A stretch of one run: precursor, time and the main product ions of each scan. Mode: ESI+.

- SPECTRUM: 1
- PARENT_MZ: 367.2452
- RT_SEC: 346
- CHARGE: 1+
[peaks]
{137.177, 12}
{303.126, 24}
{327.078, 139}
{345.175, 21}
{367.246, 1000}
END

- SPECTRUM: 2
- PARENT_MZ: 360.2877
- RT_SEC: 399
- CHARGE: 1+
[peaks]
{81.070, 775}
{95.086, 841}
{96.089, 648}
{107.086, 473}
{109.101, 806}
{110.105, 704}
{121.101, 547}
{122.105, 553}
{135.117, 696}
{136.120, 857}
{148.120, 618}
{150.136, 637}
{162.136, 649}
{216.183, 740}
{217.186, 720}
{222.157, 528}
{223.160, 503}
{248.173, 634}
{249.175, 893}
{263.191, 703}
{277.207, 665}
{360.288, 1000}
END

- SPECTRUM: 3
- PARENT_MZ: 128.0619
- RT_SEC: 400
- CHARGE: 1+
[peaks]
{55.055, 13}
{82.065, 102}
{128.062, 1000}
END

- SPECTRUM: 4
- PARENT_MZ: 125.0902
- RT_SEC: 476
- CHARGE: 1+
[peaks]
{83.060, 327}
{84.044, 92}
{107.060, 63}
{125.091, 1000}
END

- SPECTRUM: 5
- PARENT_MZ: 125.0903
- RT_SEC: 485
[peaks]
{83.060, 308}
{84.044, 50}
{107.060, 54}
{125.091, 1000}
END

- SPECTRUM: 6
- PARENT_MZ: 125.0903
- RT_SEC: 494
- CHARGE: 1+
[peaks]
{83.060, 321}
{84.064, 35}
{107.061, 55}
{125.091, 1000}
END

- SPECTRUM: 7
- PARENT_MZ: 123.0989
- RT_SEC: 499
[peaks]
{82.065, 1000}
{83.060, 382}
END

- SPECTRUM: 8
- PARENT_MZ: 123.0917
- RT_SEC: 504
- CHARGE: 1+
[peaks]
{82.065, 18}
{123.092, 1000}
END

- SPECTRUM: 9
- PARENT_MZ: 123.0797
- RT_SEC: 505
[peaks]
{82.065, 1000}
END

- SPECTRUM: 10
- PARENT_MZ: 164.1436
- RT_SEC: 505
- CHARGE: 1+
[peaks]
{122.097, 90}
{123.092, 1000}
{124.087, 81}
{124.095, 46}
{164.143, 942}
END

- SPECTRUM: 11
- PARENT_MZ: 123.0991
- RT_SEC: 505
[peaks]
{82.065, 1000}
END

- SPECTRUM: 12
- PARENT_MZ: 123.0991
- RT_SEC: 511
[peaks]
{82.065, 1000}
END

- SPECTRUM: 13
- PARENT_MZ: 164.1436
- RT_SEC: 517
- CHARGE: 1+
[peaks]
{122.097, 49}
{123.092, 1000}
{124.095, 59}
{164.143, 567}
END

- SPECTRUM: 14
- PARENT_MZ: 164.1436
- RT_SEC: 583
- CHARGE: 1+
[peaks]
{123.092, 1000}
{124.095, 50}
{164.144, 812}
END

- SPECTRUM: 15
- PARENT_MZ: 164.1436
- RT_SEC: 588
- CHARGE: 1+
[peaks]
{122.096, 56}
{123.092, 1000}
{124.095, 50}
{164.143, 927}
END

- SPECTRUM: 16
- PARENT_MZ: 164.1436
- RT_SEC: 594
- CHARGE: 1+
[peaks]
{122.097, 28}
{123.092, 550}
{164.143, 1000}
END

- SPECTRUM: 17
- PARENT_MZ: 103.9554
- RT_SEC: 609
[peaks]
{51.507, 374}
{60.081, 1000}
{64.211, 469}
{91.706, 413}
END

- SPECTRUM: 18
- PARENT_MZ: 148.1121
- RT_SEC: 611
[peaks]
{64.927, 191}
{105.954, 74}
{123.964, 1000}
{124.968, 71}
{148.112, 476}
END

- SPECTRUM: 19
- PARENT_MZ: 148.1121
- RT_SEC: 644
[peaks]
{64.927, 169}
{105.954, 88}
{123.964, 1000}
{124.968, 88}
{148.112, 469}
END

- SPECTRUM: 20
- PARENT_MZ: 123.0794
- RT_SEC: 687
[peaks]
{82.065, 1000}
{83.060, 584}
END

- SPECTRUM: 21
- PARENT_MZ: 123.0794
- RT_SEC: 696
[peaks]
{82.065, 1000}
{83.060, 681}
END

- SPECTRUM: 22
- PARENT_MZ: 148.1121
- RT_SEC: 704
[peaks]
{64.927, 206}
{105.954, 77}
{123.964, 1000}
{124.968, 72}
{148.112, 512}
END

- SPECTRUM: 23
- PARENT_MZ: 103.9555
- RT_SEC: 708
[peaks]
{54.933, 165}
{60.081, 1000}
{74.096, 218}
{75.100, 238}
END

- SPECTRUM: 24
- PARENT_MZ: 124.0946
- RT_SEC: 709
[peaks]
{83.060, 1000}
{107.060, 231}
END

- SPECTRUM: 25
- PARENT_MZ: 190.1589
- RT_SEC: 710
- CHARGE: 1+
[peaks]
{93.029, 11}
{106.904, 26}
{108.904, 148}
{123.963, 12}
{149.931, 137}
{150.128, 97}
{167.941, 44}
{190.159, 1000}
END

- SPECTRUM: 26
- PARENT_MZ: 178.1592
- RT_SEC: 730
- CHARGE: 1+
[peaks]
{83.930, 40}
{84.938, 67}
{96.938, 57}
{96.972, 42}
{102.948, 200}
{112.967, 178}
{114.948, 71}
{115.011, 62}
{119.951, 59}
{125.964, 51}
{126.972, 90}
{128.951, 43}
{132.959, 113}
{137.964, 173}
{140.951, 176}
{141.959, 81}
{142.967, 118}
{144.983, 46}
{146.974, 50}
{155.975, 1000}
{178.159, 277}
END

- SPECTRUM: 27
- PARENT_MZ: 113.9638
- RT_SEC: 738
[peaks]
{62.024, 47}
{71.029, 1000}
{72.937, 127}
{80.034, 449}
{81.996, 73}
{91.001, 764}
{92.000, 151}
{94.045, 77}
{100.006, 122}
{100.024, 43}
END

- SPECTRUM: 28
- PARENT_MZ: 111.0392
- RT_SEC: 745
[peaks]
{70.040, 43}
{72.937, 52}
{77.999, 48}
{87.004, 1000}
{88.004, 80}
{96.009, 272}
{97.010, 123}
END

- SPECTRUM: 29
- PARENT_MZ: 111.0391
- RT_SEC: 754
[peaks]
{72.937, 56}
{87.004, 1000}
{88.004, 51}
{96.009, 275}
{97.010, 77}
END

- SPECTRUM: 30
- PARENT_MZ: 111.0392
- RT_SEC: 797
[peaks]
{56.965, 81}
{70.942, 53}
{72.937, 48}
{87.004, 1000}
{88.004, 89}
{88.023, 68}
{96.009, 253}
{97.010, 113}
END

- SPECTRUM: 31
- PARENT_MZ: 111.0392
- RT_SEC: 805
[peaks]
{56.965, 123}
{60.045, 43}
{70.942, 97}
{70.958, 70}
{72.937, 69}
{77.999, 41}
{79.018, 62}
{87.004, 1000}
{88.004, 165}
{88.023, 115}
{89.002, 45}
{96.009, 272}
{97.010, 202}
{97.028, 48}
END

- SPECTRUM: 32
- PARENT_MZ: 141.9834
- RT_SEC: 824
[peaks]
{56.943, 58}
{59.931, 167}
{60.958, 106}
{72.937, 92}
{90.948, 69}
{97.008, 96}
{100.024, 266}
{100.957, 63}
{101.025, 62}
{113.964, 234}
{116.972, 55}
{118.035, 90}
{118.967, 1000}
{120.024, 644}
{131.974, 102}
{141.983, 194}
END

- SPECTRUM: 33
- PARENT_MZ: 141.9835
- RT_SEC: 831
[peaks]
{56.943, 67}
{59.931, 125}
{60.958, 93}
{70.958, 40}
{72.937, 156}
{82.014, 43}
{90.948, 78}
{97.008, 84}
{100.024, 300}
{100.957, 61}
{101.025, 87}
{113.964, 350}
{116.972, 71}
{118.035, 114}
{118.967, 1000}
{120.024, 595}
{123.040, 44}
{125.023, 57}
{131.974, 110}
{141.983, 158}
END

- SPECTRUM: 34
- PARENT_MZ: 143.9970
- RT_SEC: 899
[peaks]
{71.049, 42}
{84.960, 1000}
{99.044, 159}
{102.970, 171}
{120.981, 59}
{125.986, 56}
{127.039, 41}
{143.997, 43}
END

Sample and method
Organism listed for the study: Mammalia
Mass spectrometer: Q Exactive
Method: LC-MS/MS, Q Exactive, DDA
Extract: 50% methanol
Material: in vitro digested food
Dataset: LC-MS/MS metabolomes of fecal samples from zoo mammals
